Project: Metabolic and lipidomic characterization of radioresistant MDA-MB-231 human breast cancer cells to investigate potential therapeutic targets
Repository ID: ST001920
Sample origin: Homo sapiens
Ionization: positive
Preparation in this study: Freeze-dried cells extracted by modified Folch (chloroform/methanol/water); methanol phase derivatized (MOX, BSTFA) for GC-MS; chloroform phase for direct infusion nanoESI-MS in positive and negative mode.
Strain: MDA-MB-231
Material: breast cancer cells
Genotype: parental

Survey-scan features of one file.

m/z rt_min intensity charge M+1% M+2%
1012.9 0.02 6.1e4 - - -
785.5 0.04 3.9e4 - - -
1013.1 0.04 5.2e4 - - -
1011.4 0.04 1.4e5 - - -
1009.3 0.04 3.7e4 - - -
1012.8 0.05 7.0e4 - - -
785.8 0.05 3.7e4 - - -
788.6 0.06 6.1e4 - - -
759.8 0.06 4.0e4 - - -
818.9 0.06 5.8e4 - - -
785.0 0.06 4.0e4 - - -
1012.0 0.07 9.2e4 - - -
802.1 0.07 6.9e4 - - -
720.4 0.07 5.8e4 - - -
817.0 0.07 3.5e4 - - -
610.7 0.07 3.8e4 - - -
818.1 0.07 3.5e4 - - -
816.8 0.08 3.6e4 - - -
800.6 0.08 7.3e4 - - -
1013.4 0.08 5.5e4 - - -
758.6 0.08 4.4e4 - - -
758.5 0.08 4.6e4 - - -
786.6 0.08 1.2e5 - - -
610.8 0.08 5.8e4 - - -
563.3 0.08 5.4e4 - - -
786.1 0.08 5.1e4 - - -
562.9 0.08 4.8e4 - - -
592.4 0.08 4.3e4 - - -
615.0 0.08 4.2e4 - - -
626.9 0.08 3.6e4 - - -
801.0 0.09 7.7e4 - - -
759.4 0.09 3.5e4 - - -
760.5 0.09 1.2e5 - - -
1011.3 0.09 1.2e5 - - -
1013.6 0.09 4.5e4 - - -
733.5 0.09 3.7e4 1 70 -
787.2 0.10 1.1e5 - - -
802.4 0.10 9.2e4 - - -
801.8 0.10 6.4e4 - - -
803.9 0.11 5.9e4 - - -
507.6 0.11 5.0e4 - - -
610.4 0.11 3.5e4 - - -
818.9 0.11 7.1e4 - - -
761.5 0.11 6.3e4 - - -
784.5 0.11 3.8e4 - - -
1012.1 0.11 9.1e4 - - -
592.8 0.11 4.6e4 - - -
734.5 0.12 3.9e4 - - -
802.6 0.12 9.4e4 - - -
732.5 0.12 7.1e4 - - -
563.1 0.12 3.6e4 - - -
1010.2 0.12 4.2e4 - - -
578.5 0.13 4.4e4 - - -
1013.2 0.13 5.8e4 - - -
788.7 0.13 5.6e4 - - -
1009.3 0.13 4.2e4 - - -
801.6 0.13 4.7e4 - - -
594.3 0.13 3.5e4 - - -
1011.1 0.14 1.2e5 - - -
746.5 0.14 4.0e4 - - -
1013.2 0.14 5.1e4 1 63 -
1010.7 0.14 5.8e4 - - -
578.7 0.14 4.1e4 - - -
746.5 0.15 4.3e4 - - -
594.9 0.15 3.6e4 - - -
818.8 0.15 6.0e4 - - -
786.0 0.16 5.3e4 - - -
1011.6 0.16 1.2e5 - - -
578.7 0.16 3.6e4 - - -
732.6 0.16 6.8e4 - - -
787.9 0.16 6.7e4 - - -
801.3 0.17 6.0e4 - - -
804.1 0.17 6.0e4 - - -
734.6 0.17 3.5e4 - - -
592.9 0.17 4.4e4 - - -
734.5 0.17 4.2e4 - - -
720.5 0.18 4.2e4 - - -
563.4 0.18 4.1e4 - - -
507.6 0.18 6.4e4 - - -
802.5 0.18 7.9e4 - - -
800.2 0.18 4.5e4 - - -
761.6 0.18 6.5e4 - - -
608.9 0.18 4.3e4 - - -
1011.0 0.19 9.1e4 - - -
786.7 0.19 1.1e5 - - -
762.0 0.19 4.2e4 - - -
595.1 0.20 3.9e4 - - -
610.9 0.20 4.2e4 - - -
594.7 0.20 4.0e4 - - -
801.3 0.20 5.7e4 - - -
563.1 0.20 3.7e4 - - -
507.7 0.21 4.8e4 - - -
803.8 0.22 5.0e4 1 61 -
609.0 0.22 4.0e4 - - -
720.5 0.22 4.2e4 - - -
800.7 0.23 6.9e4 - - -
732.5 0.23 6.8e4 - - -
804.1 0.23 5.6e4 - - -
818.5 0.23 5.4e4 - - -
1009.5 0.23 4.3e4 - - -
1013.2 0.23 5.3e4 - - -
594.6 0.23 4.9e4 - - -
804.6 0.23 3.5e4 - - -
786.0 0.24 4.7e4 - - -
1012.4 0.24 9.5e4 - - -
1012.0 0.24 7.5e4 - - -
761.5 0.25 6.1e4 - - -
802.1 0.25 6.0e4 - - -
1012.9 0.25 5.2e4 - - -
785.8 0.25 4.7e4 - - -
593.0 0.25 4.1e4 - - -
761.2 0.25 3.6e4 - - -
803.5 0.26 7.9e4 1 43 -
608.8 0.26 3.6e4 - - -
800.4 0.26 5.0e4 - - -
720.3 0.26 5.0e4 - - -
804.9 0.26 3.6e4 - - -
1010.6 0.26 6.7e4 - - -
786.9 0.27 1.1e5 - - -
732.6 0.27 5.7e4 1 29 -
808.4 0.27 3.6e4 - - -
803.3 0.27 9.8e4 - - -
610.9 0.27 4.1e4 - - -
759.0 0.27 3.6e4 - - -
760.7 0.28 9.8e4 - - -
563.2 0.28 3.6e4 - - -
1011.9 0.28 9.4e4 - - -
758.6 0.28 3.9e4 - - -
802.9 0.28 9.9e4 - - -
610.9 0.28 4.3e4 - - -
785.7 0.28 3.5e4 - - -
1012.1 0.29 9.9e4 - - -
1012.0 0.29 6.7e4 - - -
788.1 0.29 6.3e4 - - -
746.5 0.29 4.0e4 - - -
817.2 0.30 4.7e4 - - -
594.8 0.30 4.6e4 - - -
532.1 0.30 3.7e4 - - -
1009.5 0.30 4.2e4 - - -
787.8 0.30 8.5e4 - - -
818.7 0.30 6.4e4 1 77 -
818.2 0.30 4.2e4 - - -
578.7 0.30 3.6e4 - - -
594.6 0.30 3.9e4 - - -
595.4 0.31 3.5e4 - - -
761.5 0.31 6.1e4 - - -
804.5 0.31 4.7e4 - - -
720.7 0.31 3.9e4 - - -
1012.1 0.31 9.1e4 1 53 -
801.8 0.31 6.1e4 - - -
732.5 0.31 6.7e4 - - -
787.3 0.32 1.1e5 - - -
761.2 0.32 4.4e4 - - -
1011.3 0.32 1.2e5 - - -
1011.0 0.33 1.2e5 - - -
608.5 0.33 3.8e4 - - -
563.2 0.34 3.5e4 - - -
759.9 0.34 3.8e4 - - -
733.5 0.34 3.5e4 - - -
758.6 0.34 4.3e4 - - -
786.6 0.34 1.1e5 - - -
786.9 0.34 9.4e4 - - -
720.4 0.34 5.1e4 - - -
819.3 0.34 5.8e4 - - -
761.5 0.34 5.6e4 - - -
803.0 0.35 9.7e4 - - -
1012.4 0.35 8.5e4 - - -
734.5 0.35 4.0e4 - - -
819.0 0.35 6.3e4 - - -
788.9 0.35 4.9e4 - - -
1010.4 0.36 4.3e4 - - -
801.0 0.36 7.3e4 - - -
507.6 0.36 5.5e4 1 52 -
578.7 0.36 3.7e4 - - -
507.6 0.36 6.5e4 1 45 -
787.8 0.37 7.4e4 - - -
818.4 0.37 4.1e4 - - -
784.6 0.37 3.5e4 - - -
803.1 0.38 9.8e4 - - -
801.1 0.38 7.6e4 - - -
819.3 0.38 6.3e4 - - -
732.5 0.38 6.7e4 - - -
610.8 0.38 4.4e4 - - -
1013.7 0.38 4.1e4 - - -
594.4 0.38 3.9e4 - - -
1009.2 0.38 3.8e4 - - -
818.8 0.38 7.2e4 - - -
610.1 0.39 4.0e4 - - -
804.1 0.39 5.5e4 - - -
507.6 0.39 4.6e4 - - -
761.4 0.39 6.6e4 - - -
746.5 0.39 3.6e4 - - -
801.3 0.39 5.4e4 - - -
563.2 0.40 3.7e4 - - -
818.4 0.40 5.1e4 - - -
802.9 0.40 9.8e4 1 73 -
732.7 0.40 5.1e4 1 53 -
732.2 0.40 3.7e4 - - -
802.7 0.41 9.2e4 1 77 -
789.2 0.41 4.2e4 - - -
1012.8 0.41 5.7e4 - - -
720.4 0.41 5.3e4 - - -
507.6 0.42 5.6e4 - - -
785.9 0.42 4.4e4 - - -
578.7 0.42 4.0e4 - - -
608.9 0.42 3.8e4 - - -
758.5 0.42 4.2e4 - - -
817.0 0.42 3.5e4 - - -
818.5 0.43 5.6e4 - - -
610.9 0.43 4.9e4 - - -
1013.2 0.43 5.8e4 1 45 24
760.5 0.43 1.2e5 - - -
786.7 0.43 1.2e5 - - -
787.1 0.43 1.1e5 - - -
800.3 0.44 5.1e4 - - -
746.6 0.44 3.5e4 - - -
594.9 0.44 5.3e4 - - -
609.8 0.45 4.2e4 - - -
786.6 0.45 1.1e5 - - -
762.0 0.45 3.7e4 - - -
1011.4 0.46 1.2e5 - - -
789.2 0.46 4.8e4 1 55 -
611.2 0.46 3.8e4 - - -
788.8 0.46 4.7e4 1 56 -
819.0 0.46 6.7e4 - - -
592.9 0.46 3.5e4 - - -
761.5 0.46 6.4e4 - - -
760.0 0.46 5.9e4 - - -
1011.3 0.47 1.2e5 1 69 -
608.6 0.47 3.6e4 - - -
563.1 0.47 3.5e4 - - -
758.6 0.47 4.3e4 - - -
761.8 0.47 4.2e4 - - -
801.2 0.47 6.3e4 - - -
720.4 0.47 4.9e4 - - -
1010.7 0.47 4.6e4 - - -
733.5 0.48 3.7e4 - - -
734.5 0.48 4.0e4 - - -
785.7 0.48 3.6e4 - - -
734.6 0.48 3.5e4 - - -
803.1 0.49 9.6e4 - - -
820.2 0.49 5.1e4 - - -
1099.4 0.49 4.1e4 - - -
786.6 0.49 1.0e5 - - -
1009.2 0.49 4.0e4 - - -
506.6 0.49 1.3e5 1 44 -
592.9 0.49 3.6e4 - - -
782.5 0.49 3.5e4 1 70 -
1012.5 0.50 9.4e4 - - -
803.4 0.50 8.0e4 - - -
787.4 0.50 1.0e5 - - -
786.0 0.50 4.2e4 - - -
1012.6 0.50 6.9e4 - - -
800.6 0.50 6.4e4 - - -
594.2 0.50 3.7e4 - - -
804.0 0.50 5.5e4 - - -
788.7 0.50 5.1e4 - - -
784.6 0.51 3.5e4 - - -
820.0 0.51 4.9e4 - - -
720.4 0.51 4.0e4 - - -
578.8 0.51 3.6e4 - - -
1010.2 0.51 4.5e4 - - -
609.9 0.51 4.0e4 - - -
787.6 0.52 7.8e4 - - -
800.9 0.52 7.5e4 - - -
507.7 0.52 5.8e4 - - -
563.2 0.52 4.3e4 - - -
732.7 0.52 4.7e4 - - -
611.2 0.52 4.6e4 1 54 -
609.0 0.52 3.8e4 - - -
733.5 0.52 3.6e4 - - -
800.4 0.53 6.3e4 - - -
1009.4 0.53 4.4e4 - - -
818.2 0.53 4.0e4 - - -
1012.2 0.53 9.2e4 - - -
595.0 0.53 4.7e4 - - -
732.5 0.53 6.4e4 - - -
610.9 0.53 4.3e4 - - -
801.0 0.54 7.6e4 - - -
802.3 0.54 7.2e4 - - -
758.6 0.54 4.6e4 1 69 -
1013.3 0.54 5.5e4 - - -
610.5 0.54 3.9e4 - - -
1011.4 0.54 1.1e5 - - -
784.7 0.54 3.9e4 - - -
761.5 0.55 5.9e4 - - -
720.4 0.55 4.6e4 1 69 -
787.2 0.56 1.2e5 - - -
1010.8 0.56 7.1e4 - - -
786.1 0.56 5.1e4 - - -
803.1 0.56 1.0e5 1 56 -
786.1 0.56 6.7e4 - - -
761.3 0.56 5.4e4 - - -
734.5 0.56 3.6e4 - - -
1012.6 0.57 8.6e4 - - -
819.2 0.57 6.6e4 - - -
762.1 0.57 3.6e4 - - -
1014.1 0.57 3.6e4 - - -
1011.8 0.58 1.1e5 - - -
800.7 0.58 6.7e4 - - -
608.7 0.58 3.5e4 - - -
788.1 0.58 7.5e4 - - -
1013.2 0.58 5.2e4 - - -
732.5 0.59 6.0e4 1 47 -
820.0 0.59 5.0e4 1 44 -
784.3 0.59 3.8e4 - - -
610.9 0.59 3.6e4 - - -
595.0 0.59 3.6e4 - - -
787.2 0.59 1.0e5 - - -
761.5 0.59 5.7e4 - - -
803.4 0.59 9.0e4 - - -
804.1 0.59 6.0e4 - - -
801.7 0.59 4.9e4 - - -
1012.8 0.59 5.9e4 - - -
761.7 0.59 4.7e4 - - -
1010.4 0.59 3.9e4 - - -
759.9 0.59 3.5e4 - - -
819.0 0.60 6.7e4 1 57 -
800.4 0.60 6.6e4 - - -
789.0 0.60 4.7e4 - - -
788.5 0.60 4.6e4 - - -
594.7 0.60 4.3e4 - - -
610.0 0.60 3.5e4 - - -
1011.7 0.60 9.3e4 1 56 -
595.2 0.60 3.5e4 - - -
761.0 0.60 4.9e4 - - -
1009.5 0.60 3.9e4 - - -
1012.3 0.60 8.0e4 - - -
800.6 0.60 5.5e4 - - -
507.6 0.60 4.6e4 - - -
788.2 0.60 7.2e4 - - -
720.4 0.60 3.7e4 - - -
789.1 0.61 3.9e4 - - -
803.6 0.62 4.8e4 - - -
803.1 0.62 7.8e4 - - -
507.6 0.62 4.7e4 - - -
820.0 0.63 3.5e4 - - -
761.6 0.63 4.2e4 - - -
1013.1 0.63 4.1e4 - - -
563.2 0.63 3.8e4 1 52 -
788.2 0.65 5.0e4 - - -
802.3 0.66 6.0e4 - - -
507.6 0.66 4.7e4 - - -
732.7 0.66 3.8e4 - - -
786.1 0.66 3.7e4 - - -
800.8 0.68 5.3e4 - - -
720.4 0.68 4.6e4 - - -
788.7 0.68 3.9e4 - - -
819.5 0.68 4.6e4 - - -
1010.5 0.68 4.2e4 - - -
758.6 0.69 3.8e4 - - -
820.0 0.69 3.7e4 - - -
800.4 0.70 4.8e4 - - -
507.6 0.70 4.3e4 - - -
594.7 0.71 3.7e4 - - -
1012.3 0.71 7.4e4 - - -
1010.6 0.71 4.0e4 - - -
1011.8 0.72 6.5e4 - - -
804.4 0.72 4.0e4 - - -
819.4 0.72 4.2e4 - - -
759.9 0.72 3.5e4 - - -
1013.4 0.72 4.3e4 - - -
786.8 0.72 9.0e4 1 63 -
760.7 0.73 7.1e4 - - -
818.5 0.73 3.5e4 - - -
786.1 0.73 5.0e4 - - -
802.6 0.74 5.7e4 - - -
594.7 0.74 3.6e4 - - -
760.3 0.76 7.3e4 1 73 -
804.4 0.76 4.7e4 - - -
732.5 0.76 5.2e4 - - -
608.7 0.76 3.7e4 - - -
804.1 0.76 6.1e4 - - -
1010.4 0.76 4.6e4 - - -
1011.4 0.77 1.0e5 - - -
818.2 0.77 3.8e4 - - -
786.8 0.77 1.1e5 - - -
760.5 0.77 9.6e4 - - -
803.1 0.77 8.6e4 - - -
720.4 0.77 3.8e4 - - -
594.3 0.77 3.7e4 - - -
610.2 0.77 3.6e4 - - -
819.8 0.77 4.0e4 - - -
786.7 0.77 9.5e4 - - -
802.7 0.78 8.9e4 - - -
610.9 0.78 3.9e4 - - -
802.3 0.78 6.0e4 - - -
758.6 0.78 3.9e4 - - -
608.8 0.78 3.8e4 - - -
1011.1 0.79 1.1e5 1 81 -
787.1 0.79 1.1e5 - - -
1012.6 0.79 6.3e4 - - -
507.7 0.79 5.8e4 - - -
786.0 0.79 5.3e4 - - -
818.1 0.79 3.6e4 - - -
611.0 0.79 4.3e4 - - -
761.4 0.80 5.6e4 - - -
507.6 0.80 5.0e4 - - -
786.4 0.81 8.7e4 - - -
1010.7 0.81 5.0e4 - - -
